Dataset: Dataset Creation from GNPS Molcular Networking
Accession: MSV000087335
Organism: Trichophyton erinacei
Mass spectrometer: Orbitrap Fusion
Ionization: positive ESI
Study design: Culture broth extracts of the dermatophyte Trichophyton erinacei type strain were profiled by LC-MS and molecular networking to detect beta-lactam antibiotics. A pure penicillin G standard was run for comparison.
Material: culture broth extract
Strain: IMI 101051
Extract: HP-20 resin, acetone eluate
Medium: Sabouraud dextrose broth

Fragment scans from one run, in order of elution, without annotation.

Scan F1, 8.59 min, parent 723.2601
706.271 | 25; 705.312 | 100; 696.176 | 11; 695.305 | 41; 687.311 | 6; 677.260 | 13; 649.371 | 9; 648.322 | 50; 620.262 | 7; 610.180 | 9; 592.212 | 17; 564.344 | 6; 553.193 | 21; 551.275 | 6; 535.250 | 17; 438.262 | 10; 381.168 | 5; 353.164 | 9

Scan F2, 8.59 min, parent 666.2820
649.276 | 20; 648.278 | 100; 639.246 | 15; 638.353 | 43; 630.337 | 6; 621.415 | 8; 620.346 | 16; 592.410 | 15; 591.287 | 65; 573.293 | 7; 564.181 | 8; 563.238 | 11; 553.175 | 12; 535.337 | 11; 496.180 | 21; 478.301 | 14; 381.211 | 26; 353.215 | 21

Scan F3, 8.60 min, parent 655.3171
645.822 | 14; 639.400 | 13; 638.223 | 35; 637.118 | 100; 636.197 | 48; 627.228 | 19; 626.113 | 16; 618.366 | 16; 608.958 | 14; 601.188 | 12; 582.184 | 14; 565.617 | 12; 541.102 | 12; 540.116 | 15; 525.303 | 19; 467.166 | 14; 428.125 | 13; 373.176 | 12

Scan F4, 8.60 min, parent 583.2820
574.697 | 6; 566.268 | 5; 565.163 | 37; 564.187 | 8; 556.179 | 36; 555.307 | 100; 554.388 | 20; 538.117 | 11; 512.220 | 12; 471.275 | 11; 470.272 | 10; 469.408 | 21; 452.148 | 29; 439.325 | 7; 414.074 | 6; 413.247 | 18; 397.137 | 6; 285.200 | 4

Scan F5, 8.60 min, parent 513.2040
504.759 | 8; 496.194 | 9; 495.270 | 100; 494.363 | 19; 486.194 | 14; 485.094 | 8; 484.184 | 11; 477.277 | 13; 476.289 | 10; 467.121 | 10; 453.240 | 9; 446.205 | 11; 438.239 | 14; 430.088 | 14; 423.947 | 7; 396.203 | 25; 329.189 | 14; 261.212 | 8

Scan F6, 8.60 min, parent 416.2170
408.082 | 2; 398.152 | 5; 397.150 | 9; 388.218 | 8; 387.160 | 6; 372.037 | 2; 369.005 | 4; 359.058 | 4; 358.092 | 5; 353.166 | 3; 350.956 | 2; 342.137 | 19; 341.128 | 100; 339.969 | 3; 314.183 | 5; 313.156 | 37; 246.181 | 4; 242.070 | 19

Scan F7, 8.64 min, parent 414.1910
396.099 | 8; 340.183 | 16; 339.175 | 100; 312.085 | 7; 311.120 | 17; 301.116 | 7; 268.078 | 7; 245.053 | 10; 244.122 | 92; 171.117 | 3; 170.001 | 2; 169.071 | 13; 141.121 | 6

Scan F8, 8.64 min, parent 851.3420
834.310 | 57; 833.304 | 100; 832.328 | 39; 823.414 | 13; 816.117 | 27; 815.155 | 23; 814.269 | 41; 809.350 | 14; 797.259 | 15; 796.279 | 12; 785.338 | 13; 784.487 | 19; 776.271 | 24; 681.251 | 12; 609.397 | 20; 608.295 | 49; 606.455 | 12; 582.154 | 14

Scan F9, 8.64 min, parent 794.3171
778.101 | 11; 777.250 | 39; 776.280 | 100; 766.609 | 27; 758.263 | 14; 749.273 | 10; 748.383 | 15; 709.207 | 10; 682.484 | 11; 681.350 | 18; 624.256 | 45; 608.236 | 64; 581.196 | 12; 580.335 | 17; 509.290 | 12; 450.200 | 10; 438.173 | 16; 393.133 | 10

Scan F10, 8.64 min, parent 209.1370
199.079 | 18; 194.059 | 3; 192.060 | 3; 191.148 | 12; 190.220 | 6; 182.124 | 8; 181.117 | 100; 180.042 | 8; 178.048 | 3; 169.041 | 4; 168.095 | 11; 167.150 | 4; 164.051 | 9; 163.017 | 4; 162.008 | 3; 149.104 | 3; 125.104 | 2; 86.047 | 12

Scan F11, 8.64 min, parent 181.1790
164.111 | 4; 155.053 | 10; 154.055 | 78; 153.157 | 100; 152.130 | 3; 138.138 | 2; 136.164 | 7; 125.100 | 6; 124.028 | 12; 113.059 | 11; 112.033 | 4; 86.055 | 51; 70.011 | 14; 67.976 | 5

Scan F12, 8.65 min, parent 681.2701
607.346 | 5; 606.219 | 6; 568.169 | 8; 512.227 | 16; 511.225 | 100; 494.300 | 9; 493.198 | 43; 424.290 | 4; 397.246 | 11; 396.231 | 60; 378.147 | 7; 350.151 | 4; 343.094 | 9; 339.168 | 27; 311.210 | 7; 287.136 | 10; 286.125 | 58; 268.077 | 4

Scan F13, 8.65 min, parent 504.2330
487.061 | 9; 486.175 | 100; 476.176 | 29; 475.393 | 3; 459.122 | 5; 458.234 | 22; 441.078 | 6; 429.106 | 5; 391.068 | 4; 384.172 | 2; 339.157 | 10; 334.085 | 11; 318.185 | 4

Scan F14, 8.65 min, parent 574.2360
557.239 | 72; 556.303 | 100; 555.201 | 69; 546.247 | 27; 545.224 | 23; 544.111 | 14; 539.414 | 36; 538.151 | 14; 537.184 | 27; 529.163 | 23; 528.249 | 28; 527.154 | 19; 526.205 | 17; 475.094 | 15; 459.143 | 28; 442.293 | 18; 428.153 | 19; 412.083 | 18

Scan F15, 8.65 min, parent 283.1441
265.226 | 16; 264.145 | 18; 255.076 | 31; 254.194 | 12; 240.157 | 47; 239.189 | 10; 238.015 | 7; 237.136 | 9; 226.135 | 9; 198.090 | 100; 197.086 | 41; 185.102 | 7; 183.074 | 33; 177.118 | 8; 163.063 | 15; 149.106 | 64; 133.037 | 12; 121.044 | 36

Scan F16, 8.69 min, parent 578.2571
561.154 | 21; 560.295 | 100; 550.309 | 47; 534.198 | 35; 533.305 | 12; 521.760 | 12; 516.118 | 7; 503.273 | 11; 481.299 | 9; 476.446 | 9; 466.251 | 11; 465.200 | 31; 447.210 | 10; 437.143 | 11; 436.340 | 18; 368.176 | 26; 311.377 | 11; 268.176 | 9

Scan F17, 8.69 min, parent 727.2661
652.209 | 41; 624.262 | 24; 558.222 | 12; 557.217 | 100; 554.927 | 7; 554.191 | 12; 553.150 | 35; 536.864 | 6; 535.127 | 9; 507.225 | 23; 498.199 | 6; 482.380 | 9; 439.139 | 6; 383.272 | 29; 381.227 | 22; 353.323 | 13; 340.066 | 8; 268.111 | 6

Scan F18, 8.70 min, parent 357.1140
339.073 | 14; 329.192 | 2; 314.128 | 8; 297.045 | 8; 283.160 | 4; 244.009 | 20; 243.161 | 100; 172.157 | 2

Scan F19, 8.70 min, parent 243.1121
226.844 | 3; 226.050 | 25; 216.830 | 3; 216.084 | 14; 201.011 | 8; 200.088 | 61; 199.088 | 10; 198.069 | 66; 173.116 | 9; 172.082 | 100

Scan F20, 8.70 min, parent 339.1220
321.136 | 13; 311.072 | 7; 297.010 | 10; 296.001 | 38; 293.902 | 5; 293.014 | 7; 283.216 | 11; 278.988 | 8; 278.093 | 17; 270.022 | 5; 269.188 | 17; 268.134 | 30; 249.973 | 5; 244.142 | 9; 243.074 | 100; 240.088 | 4; 226.065 | 4; 97.029 | 7

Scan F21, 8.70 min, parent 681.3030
663.198 | 6; 606.241 | 5; 568.092 | 5; 512.188 | 30; 511.201 | 100; 494.298 | 9; 493.214 | 35; 436.104 | 4; 397.164 | 10; 396.169 | 58; 378.177 | 7; 368.175 | 3; 343.049 | 10; 339.205 | 13; 311.131 | 6; 287.164 | 10; 286.073 | 48; 268.071 | 4

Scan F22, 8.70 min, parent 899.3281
882.344 | 44; 881.394 | 100; 872.387 | 26; 871.362 | 98; 863.257 | 8; 836.086 | 5; 824.441 | 13; 786.255 | 26; 729.250 | 31; 713.236 | 5; 711.294 | 6; 683.292 | 7; 600.254 | 15; 582.084 | 5; 564.300 | 6; 561.323 | 5; 515.350 | 6; 338.990 | 8

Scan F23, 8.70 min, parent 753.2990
737.477 | 10; 736.312 | 44; 735.296 | 100; 725.308 | 33; 724.361 | 24; 708.317 | 16; 707.294 | 13; 640.101 | 13; 606.145 | 11; 580.316 | 11; 579.377 | 42; 545.202 | 11; 544.195 | 40; 461.257 | 15; 460.227 | 54; 448.138 | 10; 432.124 | 10; 390.167 | 11

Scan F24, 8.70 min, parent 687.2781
670.259 | 20; 669.265 | 100; 660.289 | 7; 659.272 | 25; 642.339 | 2; 616.234 | 2; 585.315 | 2; 574.308 | 5; 559.198 | 8; 556.140 | 3; 541.222 | 3; 540.264 | 2; 517.189 | 4; 488.257 | 4; 472.292 | 3; 446.131 | 2; 392.132 | 2; 375.223 | 3

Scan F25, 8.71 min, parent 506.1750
489.097 | 2; 488.217 | 4; 478.476 | 2; 431.132 | 14; 337.152 | 7; 336.166 | 27; 319.107 | 20; 318.191 | 100; 290.094 | 6; 261.118 | 3; 189.986 | 4; 189.098 | 43; 171.049 | 11

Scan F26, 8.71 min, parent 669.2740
652.254 | 49; 651.321 | 100; 642.294 | 18; 641.250 | 37; 640.296 | 13; 598.269 | 10; 557.256 | 8; 556.188 | 45; 541.330 | 10; 539.134 | 6; 522.479 | 8; 506.271 | 13; 478.175 | 11; 469.220 | 11; 468.230 | 25; 448.193 | 9; 411.163 | 13; 393.083 | 14

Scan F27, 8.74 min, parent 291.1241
274.997 | 2; 274.137 | 22; 273.114 | 8; 246.060 | 3; 245.121 | 60; 175.000 | 3; 174.012 | 100; 160.084 | 2; 159.139 | 4; 146.031 | 5; 141.165 | 3; 128.046 | 17; 118.072 | 9

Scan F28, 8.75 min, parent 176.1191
159.069 | 3; 158.047 | 100; 148.122 | 3; 147.045 | 2; 130.085 | 38; 101.029 | 3; 86.123 | 6; 76.038 | 27

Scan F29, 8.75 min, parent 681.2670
663.219 | 3; 606.140 | 10; 568.292 | 5; 512.825 | 3; 512.150 | 21; 511.203 | 100; 494.196 | 8; 493.199 | 33; 397.177 | 12; 396.188 | 48; 378.143 | 4; 368.112 | 5; 343.139 | 8; 339.107 | 22; 311.198 | 4; 287.052 | 5; 286.166 | 44; 268.082 | 3

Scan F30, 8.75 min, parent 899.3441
882.290 | 65; 881.280 | 100; 872.287 | 37; 871.361 | 72; 863.237 | 7; 853.400 | 7; 824.347 | 9; 786.262 | 8; 769.341 | 9; 768.374 | 15; 730.160 | 9; 729.231 | 24; 711.080 | 11; 683.246 | 9; 621.235 | 7; 618.044 | 6; 600.173 | 16; 453.244 | 7

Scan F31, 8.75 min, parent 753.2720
737.455 | 15; 736.290 | 35; 735.271 | 100; 734.302 | 11; 725.272 | 23; 724.279 | 23; 717.304 | 13; 707.516 | 16; 696.250 | 11; 684.201 | 9; 607.165 | 21; 606.262 | 19; 579.214 | 40; 545.072 | 10; 544.168 | 31; 461.173 | 10; 460.349 | 32; 285.273 | 9

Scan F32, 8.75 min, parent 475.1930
458.102 | 27; 457.233 | 96; 456.152 | 51; 448.247 | 11; 447.248 | 100; 446.181 | 12; 439.031 | 11; 431.063 | 8; 430.221 | 13; 429.201 | 21; 417.116 | 9; 408.004 | 11; 406.051 | 11; 378.112 | 9; 377.117 | 9; 371.258 | 13; 362.028 | 13; 303.110 | 12

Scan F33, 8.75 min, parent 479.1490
462.133 | 17; 461.167 | 65; 460.136 | 14; 451.182 | 5; 450.133 | 5; 444.135 | 5; 443.107 | 13; 377.098 | 5; 321.137 | 9; 320.098 | 100; 318.045 | 9; 317.109 | 47; 303.101 | 7; 302.101 | 41; 284.069 | 16; 176.123 | 23; 160.000 | 12; 158.012 | 12

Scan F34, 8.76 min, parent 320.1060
303.179 | 3; 302.130 | 100; 284.188 | 15; 176.082 | 46; 158.022 | 24; 130.080 | 5; 127.097 | 6; 109.054 | 2

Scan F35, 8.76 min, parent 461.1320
444.096 | 20; 443.085 | 100; 442.136 | 9; 415.095 | 7; 412.129 | 12; 399.156 | 24; 381.097 | 8; 344.098 | 8; 329.179 | 10; 326.126 | 8; 317.918 | 9; 317.035 | 33; 303.081 | 8; 302.105 | 23; 284.110 | 28; 268.132 | 8; 160.084 | 12; 158.077 | 9

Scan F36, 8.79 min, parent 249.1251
231.100 | 12; 214.084 | 3; 204.135 | 9; 187.105 | 7; 186.104 | 100; 120.080 | 14

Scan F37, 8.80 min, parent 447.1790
430.177 | 8; 429.227 | 22; 428.213 | 4; 419.199 | 32; 402.124 | 10; 401.175 | 20; 381.238 | 4; 380.182 | 9; 334.138 | 6; 329.049 | 16; 328.142 | 100; 318.323 | 3; 316.956 | 3; 316.093 | 8; 310.117 | 3; 300.171 | 12; 277.007 | 6; 189.213 | 5

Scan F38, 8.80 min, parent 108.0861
89.937 | 7; 79.967 | 100; 78.148 | 5

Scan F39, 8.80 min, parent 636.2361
619.333 | 7; 618.281 | 100; 617.268 | 8; 600.258 | 18; 599.074 | 3; 582.218 | 9; 570.218 | 10; 561.151 | 11; 543.181 | 2; 492.225 | 8; 462.172 | 3

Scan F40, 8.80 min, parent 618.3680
609.627 | 4; 608.793 | 6; 608.179 | 4; 605.022 | 5; 604.318 | 9; 601.321 | 11; 600.238 | 61; 583.150 | 7; 582.189 | 32; 571.169 | 17; 570.185 | 54; 568.870 | 100; 567.808 | 6; 561.138 | 4; 533.218 | 10; 525.186 | 4; 481.133 | 6; 313.153 | 7

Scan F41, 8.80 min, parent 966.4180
950.435 | 4; 949.367 | 12; 948.383 | 3; 939.413 | 37; 938.449 | 100; 922.650 | 10; 921.343 | 7; 895.490 | 27; 894.403 | 27; 853.570 | 3; 852.356 | 8; 851.422 | 27; 837.412 | 3; 824.635 | 2; 823.472 | 11; 598.253 | 2; 593.245 | 2; 428.181 | 2

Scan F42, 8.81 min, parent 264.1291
262.058 | 66; 250.268 | 21; 249.139 | 100; 247.958 | 20; 247.066 | 80; 245.983 | 11; 235.946 | 34; 235.003 | 22; 222.008 | 26; 221.189 | 62; 220.063 | 44; 219.067 | 68; 217.059 | 13; 206.111 | 21; 195.184 | 8; 194.027 | 16; 177.136 | 11; 149.131 | 8

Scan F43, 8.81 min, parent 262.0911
249.046 | 28; 247.138 | 16; 244.112 | 22; 236.199 | 15; 233.055 | 35; 221.165 | 33; 219.993 | 24; 219.034 | 60; 218.054 | 15; 217.061 | 100; 206.077 | 32; 205.027 | 15; 204.034 | 14; 193.192 | 18; 180.932 | 30; 177.089 | 20; 176.205 | 13; 148.064 | 26

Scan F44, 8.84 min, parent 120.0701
103.140 | 100; 94.056 | 6; 93.073 | 70; 91.063 | 14

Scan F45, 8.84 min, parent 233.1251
215.961 | 6; 215.095 | 27; 206.222 | 5; 205.154 | 14; 198.038 | 3; 189.054 | 3; 188.121 | 50; 187.101 | 28; 171.024 | 11; 170.131 | 100; 148.052 | 3; 144.122 | 4; 120.129 | 91; 114.039 | 3; 86.078 | 58; 67.977 | 6

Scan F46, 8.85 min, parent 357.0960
340.108 | 3; 339.090 | 14; 314.162 | 7; 297.946 | 3; 297.039 | 11; 283.244 | 4; 244.092 | 14; 243.088 | 100; 242.164 | 2

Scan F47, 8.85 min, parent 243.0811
227.127 | 4; 226.084 | 29; 225.056 | 4; 217.033 | 3; 215.999 | 12; 214.070 | 4; 201.236 | 9; 200.075 | 78; 199.111 | 12; 198.085 | 67; 197.146 | 2; 173.073 | 12; 172.098 | 100; 84.072 | 2

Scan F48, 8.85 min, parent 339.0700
321.087 | 18; 314.146 | 3; 310.193 | 4; 296.908 | 8; 296.016 | 23; 293.147 | 10; 281.030 | 2; 278.133 | 3; 271.091 | 2; 269.124 | 13; 268.058 | 16; 252.063 | 3; 243.965 | 5; 243.052 | 100; 226.104 | 3; 200.080 | 4; 198.006 | 4; 190.161 | 3

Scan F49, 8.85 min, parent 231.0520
213.088 | 4; 203.140 | 6; 195.009 | 17; 188.084 | 4; 187.118 | 8; 186.101 | 5; 185.131 | 100; 159.093 | 59; 130.105 | 5

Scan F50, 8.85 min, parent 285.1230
268.094 | 15; 267.101 | 28; 258.029 | 2; 250.130 | 3; 249.190 | 5; 242.090 | 6; 241.127 | 6; 240.062 | 4; 239.075 | 2; 224.132 | 3; 223.011 | 4; 202.152 | 2; 201.145 | 13; 187.100 | 7; 186.093 | 13; 185.116 | 100; 159.140 | 3; 82.994 | 3

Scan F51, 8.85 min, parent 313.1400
296.006 | 22; 295.112 | 32; 285.165 | 38; 284.110 | 21; 271.214 | 14; 270.140 | 18; 269.005 | 44; 267.987 | 14; 267.051 | 24; 252.076 | 16; 243.068 | 47; 241.249 | 13; 231.068 | 46; 224.061 | 24; 206.185 | 31; 186.086 | 17; 185.054 | 100; 168.105 | 32

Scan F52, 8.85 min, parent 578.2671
561.310 | 36; 560.321 | 100; 551.277 | 29; 550.263 | 66; 535.260 | 14; 534.221 | 58; 533.180 | 9; 532.367 | 10; 521.325 | 10; 503.389 | 8; 476.305 | 9; 467.192 | 8; 466.145 | 14; 465.230 | 48; 447.160 | 16; 437.211 | 7; 436.216 | 24; 368.147 | 19

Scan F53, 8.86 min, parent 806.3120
789.320 | 44; 788.315 | 57; 787.333 | 76; 778.325 | 18; 771.229 | 16; 770.197 | 32; 769.313 | 24; 762.290 | 21; 745.143 | 14; 675.353 | 35; 658.255 | 22; 636.337 | 23; 579.232 | 46; 578.328 | 100; 561.133 | 18; 553.184 | 18; 522.328 | 18; 521.314 | 44

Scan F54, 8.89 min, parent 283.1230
266.052 | 5; 265.108 | 23; 254.091 | 2; 248.076 | 4; 247.098 | 21; 240.054 | 20; 239.092 | 100; 238.283 | 4; 237.089 | 7; 236.071 | 9; 235.093 | 32; 224.012 | 3; 223.107 | 8; 222.096 | 2; 212.048 | 3; 211.084 | 23; 195.098 | 3; 167.042 | 4

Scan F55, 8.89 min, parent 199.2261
196.040 | 7; 195.077 | 32; 193.128 | 73; 192.056 | 47; 190.978 | 14; 184.825 | 6; 180.193 | 21; 172.202 | 24; 171.156 | 100; 156.983 | 8; 153.067 | 19; 143.973 | 10; 137.181 | 6; 121.047 | 6; 110.038 | 6; 73.032 | 4

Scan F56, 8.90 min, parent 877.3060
860.300 | 23; 859.303 | 96; 858.268 | 31; 841.253 | 84; 840.335 | 25; 823.208 | 39; 811.258 | 100; 802.423 | 36; 766.275 | 26; 762.219 | 18; 748.273 | 18; 736.201 | 31; 730.191 | 15; 644.070 | 14; 631.120 | 18; 592.325 | 18; 590.231 | 21; 589.269 | 58

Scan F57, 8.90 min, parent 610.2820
593.231 | 25; 592.209 | 100; 583.301 | 18; 582.312 | 24; 574.116 | 9; 511.168 | 12; 493.229 | 73; 468.237 | 12; 465.209 | 11; 464.113 | 10; 454.071 | 9; 439.170 | 15; 438.211 | 58; 436.240 | 22; 384.099 | 11; 383.199 | 59; 380.146 | 10; 365.141 | 17

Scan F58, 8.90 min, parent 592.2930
575.316 | 27; 574.244 | 100; 565.296 | 25; 564.321 | 64; 547.315 | 6; 521.172 | 8; 518.340 | 6; 505.230 | 12; 496.070 | 9; 493.435 | 11; 490.271 | 19; 481.191 | 23; 479.241 | 21; 477.238 | 12; 450.154 | 15; 405.234 | 23; 381.965 | 7; 379.217 | 11

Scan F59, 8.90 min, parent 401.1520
385.034 | 14; 384.101 | 55; 383.135 | 100; 382.166 | 71; 373.045 | 55; 372.098 | 39; 364.992 | 16; 358.216 | 16; 357.138 | 44; 356.160 | 17; 355.172 | 29; 354.191 | 33; 344.184 | 76; 340.224 | 25; 285.111 | 19; 283.132 | 14; 254.079 | 13; 244.137 | 17

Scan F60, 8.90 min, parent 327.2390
311.125 | 9; 310.204 | 53; 284.277 | 2; 254.181 | 11; 253.157 | 100; 242.111 | 27; 239.152 | 15; 226.247 | 2; 225.216 | 13; 214.188 | 13; 211.214 | 2; 197.139 | 10; 169.171 | 2
